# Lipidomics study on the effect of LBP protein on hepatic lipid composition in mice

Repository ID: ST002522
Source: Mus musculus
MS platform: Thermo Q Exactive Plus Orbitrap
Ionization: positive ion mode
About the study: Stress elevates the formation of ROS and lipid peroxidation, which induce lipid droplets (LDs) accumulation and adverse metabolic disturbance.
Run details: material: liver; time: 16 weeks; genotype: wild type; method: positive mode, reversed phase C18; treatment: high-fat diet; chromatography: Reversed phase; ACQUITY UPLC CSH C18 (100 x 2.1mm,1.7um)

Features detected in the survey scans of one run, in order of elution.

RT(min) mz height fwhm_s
17.97 853.9044 2.2e5 8
17.97 213.4551 2.1e5 8
17.97 1687.5740 2.1e5 8
17.97 916.7222 2.0e5 15
17.97 1048.0145 1.8e5 5
17.97 925.7494 1.7e5 19
17.97 267.2330 1.7e5 62
17.97 1714.5940 1.6e5 15
17.97 415.2134 1.4e5 40
17.97 903.7719 1.4e5 15
17.97 307.1916 1.2e5 23
17.97 233.1912 1.1e5 20
17.97 290.2702 1.1e5 24
17.97 213.7000 1.1e5 8
17.99 1020.9946 1.1e6 5
17.99 1006.9788 9.3e5 5
17.99 264.2414 1.4e5 45
17.99 221.1547 1.3e5 29
17.99 341.2702 1.2e5 11
17.99 253.1809 1.2e5 62
18.01 871.7760 4.0e5 7
18.01 253.2537 1.7e5 56
18.01 759.2265 1.6e5 61
18.01 615.5785 1.1e5 40
18.01 283.2837 1.1e5 17
18.04 977.9340 4.2e5 11
18.04 219.1754 2.1e5 152
18.04 502.3768 1.2e5 9
18.04 546.4031 1.1e5 11
18.04 283.1764 1.0e5 13
18.04 1002.9481 9.8e4 5
18.04 970.7707 9.7e4 15
18.06 911.8076 1.2e6 44
18.06 1049.9313 5.5e5 4
18.06 880.9369 2.9e5 28
18.06 1093.9756 1.9e5 5
18.06 953.9245 1.6e5 13
18.06 944.7533 1.1e5 15
18.06 337.2750 1.1e5 55
18.06 916.8326 1.1e5 20
18.06 312.2543 1.0e5 13
18.08 1071.9138 1.0e6 7
18.08 901.7648 6.5e5 17
18.08 920.9095 6.2e5 5
18.08 1151.0514 5.2e5 7
18.08 888.8016 4.1e5 17
18.08 880.7368 2.5e5 13
18.08 1095.9928 2.4e5 8
18.08 329.2701 1.2e5 29
18.08 1035.6863 1.2e5 13
18.08 953.7799 1.2e5 25
18.10 1137.0377 3.9e5 7
18.10 537.4480 1.7e5 11
18.10 606.5574 1.0e5 18
18.12 990.9478 1.5e6 7
18.12 608.6740 9.4e5 5
18.12 793.6893 6.3e5 12
18.12 1016.9635 4.3e5 5
18.12 687.2056 1.3e5 62
18.12 301.1426 1.2e5 40
18.12 464.1466 1.1e5 15
18.12 341.2336 1.1e5 61
18.12 390.3232 1.1e5 17
18.12 201.1131 9.8e4 17
18.15 967.9403 2.4e5 20
18.15 503.4162 1.2e5 34
18.15 354.3383 1.1e5 12
18.17 954.8896 1.6e6 5
18.17 369.3532 1.6e6 7
18.17 959.8447 7.1e5 5
18.17 970.8901 4.8e5 5
18.17 209.0818 1.0e5 24
18.19 890.8940 2.7e5 5
18.19 285.2589 1.7e5 9
18.19 432.3340 1.3e5 38
18.19 281.2123 1.2e5 62
18.19 225.1496 9.7e4 16
18.21 285.2436 1.7e5 65
18.21 447.3495 1.2e5 61
18.21 1122.0295 1.1e5 7
18.21 237.1496 1.0e5 33
18.24 751.5655 2.4e5 27
18.24 1147.0408 1.9e5 7
18.24 388.2558 1.5e5 63
18.24 328.2583 1.2e5 30
18.24 638.5754 1.1e5 37
18.24 399.3277 1.0e5 26
18.26 1094.9899 8.2e5 8
18.26 1044.9953 4.3e5 5
18.26 766.5843 1.2e5 27
18.26 281.1758 1.1e5 47
18.26 255.1966 1.0e5 33
18.28 1071.0118 9.4e5 5
18.28 1098.0311 9.1e5 5
18.28 1068.9644 7.3e5 9
18.28 1123.0401 5.4e5 7
18.28 1137.0372 2.7e5 7
18.28 257.1758 1.1e5 27
18.30 1018.9792 3.5e5 5
18.30 277.9113 1.7e5 60
18.30 295.9578 1.5e5 60
18.30 283.2837 1.3e5 8
18.30 614.4120 1.1e5 13
18.33 992.9627 1.8e6 7
18.33 311.1276 2.3e5 62
18.33 527.4375 9.8e4 32
18.33 916.7218 9.7e4 16
18.35 1085.0263 4.3e5 5
18.35 1149.0571 2.1e5 8
18.35 316.2859 1.7e5 64
18.35 271.1915 9.7e4 12
18.37 301.5406 1.8e5 16
18.37 941.7347 1.0e5 20
18.39 1332.2585 2.3e6 4
18.39 1138.0419 4.9e5 7
18.39 614.4877 2.0e5 65
18.39 1093.9735 1.7e5 8
18.39 290.2701 1.0e5 33
18.39 953.9252 1.0e5 11
18.39 259.1552 9.8e4 29
18.42 1066.9585 2.5e6 5
18.42 1125.0580 2.5e6 5
18.42 1073.0266 1.5e6 5
18.42 1151.0563 8.8e5 5
18.42 1103.9973 5.1e5 5
18.42 329.2337 1.1e5 35
18.44 902.8200 1.2e6 5
18.44 872.7754 9.0e5 5
18.44 901.8093 5.1e5 5
18.44 898.7892 5.0e5 5
18.44 924.8063 3.2e5 7
18.44 1047.0102 2.4e5 5
18.44 880.7536 2.3e5 12
18.44 1177.0841 1.6e5 9
18.44 847.7613 1.3e5 19
18.44 877.7323 1.0e5 13
18.44 269.1758 1.0e5 20
18.44 565.9139 9.8e4 12
18.46 918.8499 1.5e5 34
18.48 1113.0571 4.9e5 5
18.48 1087.0409 4.2e5 8
18.48 302.3065 1.1e5 41
18.51 801.6978 7.0e5 7
18.51 853.7311 3.9e5 15
18.51 207.1753 9.9e4 52
18.53 383.3181 1.3e5 62
18.55 1101.0576 2.6e6 9
18.55 1153.0890 1.1e6 7
18.55 1636.4643 2.6e5 7
18.55 811.7623 2.0e5 7
18.55 837.7739 1.0e5 13
18.57 827.7834 1.6e6 8
18.57 391.2858 1.2e6 180
18.57 845.7042 6.7e5 7
18.57 206.1901 5.2e5 7
18.57 1094.9901 4.8e5 4
18.57 1664.4981 4.2e5 9
18.57 1106.0127 3.9e5 8
18.57 206.1963 2.8e5 7
18.57 1180.1027 2.8e5 5
18.57 1691.5173 2.8e5 12
18.57 206.4410 2.7e5 7
18.57 1179.0961 2.1e5 11
18.57 1659.5430 1.9e5 7
18.57 1685.5573 1.5e5 11
18.57 206.4470 1.5e5 8
18.57 887.6873 1.2e5 5
18.57 212.9453 1.2e5 24
18.57 243.1602 1.2e5 31
18.57 328.2489 1.2e5 44
18.60 839.7932 1.0e6 5
18.60 843.7446 2.6e5 8
18.60 540.4497 1.8e5 63
18.60 463.1494 1.7e5 148
18.60 207.1390 1.3e5 59
18.60 257.1395 1.2e5 32
18.60 225.2223 1.2e5 61
18.60 516.4285 1.1e5 46
18.62 213.1977 1.0e6 7
18.62 1692.5274 8.7e5 9
18.62 1719.5476 6.6e5 7
18.62 874.7380 6.6e5 8
18.62 213.4486 6.1e5 7
18.62 213.2043 5.8e5 7
18.62 1049.0267 4.8e5 4
18.62 1687.5748 4.6e5 8
18.62 1721.5647 4.4e5 9
18.62 901.8090 4.1e5 5
18.62 956.8536 4.0e5 8
18.62 605.5535 3.9e5 8
18.62 213.4551 3.4e5 7
18.62 899.7948 2.8e5 6
18.62 384.3358 2.8e5 176
18.62 1141.0888 2.5e5 8
18.62 1714.5953 2.5e5 9
18.62 1007.6558 2.0e5 7
18.62 925.7492 1.6e5 17
18.62 214.4370 1.5e5 13
18.62 265.1808 1.4e5 63
18.62 255.1966 1.3e5 19
18.62 211.1338 1.2e5 62
18.62 230.2489 1.0e5 34
18.62 603.5382 9.7e4 9
18.62 490.3762 9.7e4 16
18.64 924.8908 1.1e6 9
18.64 939.9086 4.1e5 7
18.64 301.5451 4.1e5 11
18.64 586.5435 3.3e5 153
18.64 942.7377 1.9e5 21
18.64 1742.6244 1.5e5 11
18.64 446.3498 1.3e5 43
18.64 982.8693 1.3e5 11
18.64 688.5949 1.2e5 40
18.64 516.3924 1.2e5 20
18.64 917.7196 1.1e5 9
18.64 890.8196 1.1e5 8
18.64 252.2049 1.0e5 31
18.66 288.2544 1.6e5 70
18.66 502.3765 1.5e5 39
18.66 584.4763 1.3e5 63
18.66 221.1546 1.2e5 27
18.68 1155.1051 1.3e6 7
18.68 902.7683 4.2e5 7
18.68 884.8489 4.1e5 7
18.68 1748.5890 3.2e5 13
18.68 967.9411 2.5e5 9
18.68 984.8840 2.0e5 12
18.68 943.7486 2.0e5 9
18.68 243.1239 1.4e5 59
18.68 221.1913 1.3e5 60
18.71 1129.0890 1.4e6 5
18.71 1181.1204 6.1e5 5
18.71 225.2102 1.9e5 44
18.71 275.1189 1.7e5 19
18.71 441.3743 1.4e5 52
18.71 953.9249 1.3e5 16
18.71 302.3066 1.2e5 16
18.71 327.2180 1.0e5 62
18.73 1103.0735 6.1e5 5
18.73 239.2016 1.4e5 136
18.73 600.4718 1.2e5 42
18.73 228.2332 1.2e5 17
18.73 237.1495 1.1e5 21
18.73 354.3380 9.7e4 11
18.75 482.4075 3.8e5 161
18.75 239.2259 3.8e5 146
18.75 526.4338 3.2e5 162
18.75 496.4232 2.0e5 61
18.75 994.9702 1.1e5 7
18.75 766.5842 9.7e4 11
18.77 380.2155 3.7e5 152
18.77 478.3912 3.0e5 50
18.77 366.1998 2.5e5 92
18.77 644.4981 1.0e5 9
18.80 503.4158 1.2e5 7
18.80 329.2338 1.0e5 15
18.82 820.7426 1.4e5 9
18.82 794.7276 1.2e5 9
18.82 546.4026 1.1e5 43
18.84 853.7304 9.2e5 11
18.84 1157.1199 7.3e5 8
18.84 827.7150 7.2e5 7
18.84 1183.1360 6.4e5 5
18.84 1209.1521 3.2e5 4
18.84 846.7574 2.4e5 8
18.84 464.1465 1.1e5 24
18.84 399.3276 1.0e5 8
18.84 341.2701 9.9e4 39
18.84 539.1663 9.8e4 12
18.86 801.6981 1.5e6 5
18.86 1131.1044 4.5e5 5
18.86 918.8522 3.2e5 5
18.86 264.2415 1.2e5 11
18.88 881.7641 1.3e6 8
18.88 810.7585 8.4e5 5
18.88 836.7740 3.5e5 5
18.88 862.7885 1.5e5 5
18.91 865.8039 2.0e6 6
18.91 1636.4683 1.4e6 4
18.91 845.7040 1.4e6 5
18.91 206.1900 1.3e6 5
18.91 577.5214 1.2e6 8
18.91 206.1962 1.1e6 5
18.91 1662.4788 8.9e5 4
18.91 206.4408 7.6e5 5
18.91 871.7189 6.8e5 5
18.91 212.6939 6.2e5 6
18.91 206.4470 6.0e5 4
18.91 960.8994 6.0e5 5
18.91 946.8834 5.2e5 6
18.91 212.7002 4.3e5 5
18.91 928.8221 3.9e5 4
18.91 212.9447 3.6e5 5
18.91 438.3811 3.5e5 149
18.91 887.6876 2.8e5 5
18.91 280.2647 2.6e5 145
18.91 212.9509 2.5e5 5
18.91 265.2537 2.4e5 162
18.91 556.4445 2.3e5 48
18.91 242.1218 2.1e5 156
18.91 281.1757 1.7e5 18
18.91 275.2017 1.6e5 64
18.93 864.8048 1.7e6 5
18.93 279.0946 1.2e6 162
18.93 1691.5186 9.6e5 6
18.93 1685.5590 4.6e5 5
18.93 843.7455 4.2e5 5
18.93 358.3693 2.9e5 14
18.93 452.3966 2.3e5 113
18.93 245.2275 2.2e5 152
18.93 325.2386 1.2e5 67
18.95 905.8368 2.3e6 6
18.95 893.8346 2.3e6 6
18.95 873.7344 2.3e6 6
18.95 213.2041 2.2e6 5
18.95 213.4483 2.1e6 5
18.95 1713.5901 2.0e6 5
18.95 1718.5386 1.4e6 6
18.95 213.4549 1.3e6 5
18.95 219.7014 1.1e6 5
18.95 899.7493 9.7e5 5
18.95 605.5533 8.9e5 5
18.95 1659.5427 8.1e5 5
18.95 956.8539 7.6e5 5
18.95 219.9523 7.4e5 5
18.95 219.7083 6.5e5 6
18.95 919.8495 6.4e5 6
18.95 219.9588 4.5e5 8
18.95 915.7176 3.6e5 9
18.95 357.3014 2.7e5 83
18.95 229.1094 2.6e5 33
18.95 246.2437 1.9e5 13
18.95 234.2218 1.9e5 9
18.95 255.1601 1.8e5 12
18.95 217.1961 1.7e5 148
18.95 309.2436 1.6e5 69
18.97 892.8366 1.2e6 10
18.97 301.5425 9.6e5 4
18.97 1746.5759 5.3e5 8
18.97 255.2330 5.1e5 169
18.97 329.0064 2.6e5 163
18.97 613.1860 2.3e5 26
18.97 424.3652 2.3e5 149
18.99 911.8072 1.4e6 8
18.99 1742.6240 7.8e5 6
18.99 1741.6175 3.9e5 9
18.99 327.0094 3.0e5 156
18.99 226.7095 2.2e5 5
18.99 304.2495 2.2e5 77
18.99 331.2856 2.1e5 112
18.99 219.2117 2.0e5 76
18.99 613.5631 1.7e5 82
19.01 607.5691 2.2e6 8
19.01 220.2054 2.2e6 5
19.01 1748.5910 1.9e6 5
19.01 1743.6371 1.9e6 5
19.01 901.7656 1.9e6 5
19.01 220.2122 1.4e6 5
19.01 220.4562 1.3e6 5
19.01 220.4630 8.0e5 5
19.01 976.9331 5.0e5 8
19.01 991.9522 4.6e5 12
19.01 984.8862 4.2e5 7
19.01 392.2893 3.8e5 163
19.01 570.4599 3.2e5 87
19.01 614.5752 3.2e5 48
19.01 943.7480 3.1e5 6
19.01 1776.6159 2.1e5 7
19.01 1771.6643 2.0e5 5
19.01 328.3223 1.8e5 102
19.01 294.1499 1.7e5 149
19.04 228.1061 1.8e6 124
19.04 280.0979 3.2e5 153
19.04 210.1345 2.8e5 24
19.04 899.8043 2.6e5 5
19.04 468.3920 2.6e5 108
19.04 394.3544 2.2e5 40
19.04 383.3184 1.4e5 11
19.06 978.9466 1.1e6 7
19.06 478.3912 3.0e5 38
19.06 227.2133 2.3e5 8
19.06 230.1027 1.0e5 84
19.08 992.9627 1.5e6 7
19.08 338.3430 7.4e5 161
19.08 269.2486 2.3e5 154
19.08 369.3532 1.1e5 17
19.08 221.1183 1.1e5 19
19.10 718.5233 1.1e5 16
19.12 1740.6187 1.4e5 11
19.15 301.5446 2.3e5 28
19.17 852.9008 1.7e5 72
19.17 680.4844 1.4e5 77
19.17 1666.5066 1.0e5 19
19.17 432.3340 9.8e4 79
19.19 1664.4977 1.4e5 80
19.19 852.7269 1.3e5 27
19.19 502.3765 1.2e5 67
19.21 267.2330 1.6e5 34
19.21 245.1759 1.0e5 81
19.24 615.5786 1.2e5 77
